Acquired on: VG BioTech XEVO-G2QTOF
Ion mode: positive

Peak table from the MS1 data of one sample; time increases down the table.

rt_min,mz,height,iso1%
6.74,113.018,2.3e2,-
6.74,102.034,1.7e2,-
6.74,90.507,1.5e2,-
6.74,81.521,1.2e2,-
6.74,511.181,1.2e2,-
6.74,586.277,1.4e2,-
6.76,197.155,1.2e2,-
6.76,90.507,2.1e2,-
6.76,190.960,1.9e2,-
6.76,199.987,1.6e2,-
6.77,149.930,1.6e2,-
6.77,523.218,1.3e2,-
6.77,153.126,2.2e2,-
6.77,171.149,1.3e2,-
6.77,110.518,1.1e2,-
6.77,509.173,2.3e2,-
6.77,544.288,1.2e2,-
6.77,148.061,1.1e2,-
6.78,131.534,1.3e2,-
6.78,482.219,1.1e2,-
6.78,130.050,1.3e2,-
6.79,293.209,2.3e2,-
6.79,111.519,2.3e2,-
6.79,537.204,1.1e2,-
6.80,223.993,1.2e2,-
6.80,130.966,1.9e2,-
6.80,223.988,1.7e2,-
6.80,156.989,1.5e2,-
6.80,295.228,1.3e2,-
6.80,94.045,1.1e2,-
6.81,169.978,2.1e2,-
6.81,153.127,2.1e2,-
6.81,211.169,1.4e2,-
6.81,140.994,1.4e2,-
6.81,91.504,1.2e2,-
6.81,195.992,1.1e2,-
6.81,188.956,1.1e2,-
6.82,139.988,2.0e2,-
6.84,421.225,3.5e2,-
6.84,139.986,1.9e2,-
6.85,501.197,2.5e2,-
6.85,142.126,2.3e2,-
6.85,155.106,1.7e2,-
6.85,510.204,1.5e2,-
6.85,295.220,1.4e2,-
6.85,603.164,1.4e2,-
6.85,355.102,1.3e2,-
6.85,394.247,1.1e2,-
6.85,586.214,1.5e2,-
6.86,614.250,1.6e2,-
6.86,607.152,3.3e2,-
6.86,614.270,2.4e2,-
6.86,586.243,2.4e2,-
6.86,607.173,1.3e2,-
6.86,130.968,1.2e2,-
6.86,587.227,1.2e2,-
6.87,295.232,1.8e2,-
6.87,293.208,1.1e2,-
6.87,200.126,1.1e2,-
6.87,186.980,1.4e2,-
6.87,501.190,1.4e2,-
6.87,185.149,1.3e2,-
6.87,403.240,1.2e2,-
6.87,567.215,1.3e2,-
6.87,147.932,1.2e2,-
6.87,293.215,1.2e2,-
6.87,158.000,1.1e2,-
6.88,90.505,2.2e2,-
6.88,211.173,2.4e2,-
6.88,449.110,1.8e2,-
6.88,169.975,2.0e2,-
6.88,128.105,1.2e2,-
6.89,130.970,1.8e2,-
6.89,182.962,1.2e2,-
6.89,110.020,3.4e2,-
6.89,131.534,1.9e2,-
6.90,139.984,1.5e2,-
6.90,113.016,1.4e2,-
6.90,689.372,1.3e2,-
6.90,158.004,1.2e2,-
6.90,532.332,2.6e2,-
6.90,441.299,2.4e2,-
6.90,148.059,1.1e2,-
6.90,111.521,2.5e2,-
6.90,169.087,2.2e2,-
6.91,181.123,2.8e2,-
6.91,525.232,1.4e2,-
6.91,671.348,2.5e2,-
6.91,565.222,1.8e2,-
6.91,534.230,1.6e2,-
6.91,182.983,1.1e2,-
6.91,671.337,2.4e2,-
6.91,153.127,2.0e2,-
6.91,130.967,1.9e2,-
6.91,229.196,1.8e2,-
6.91,112.521,1.7e2,-
6.91,469.261,1.7e2,-
6.91,586.237,1.3e2,-
6.92,154.989,1.3e2,-
6.92,163.038,2.2e2,-
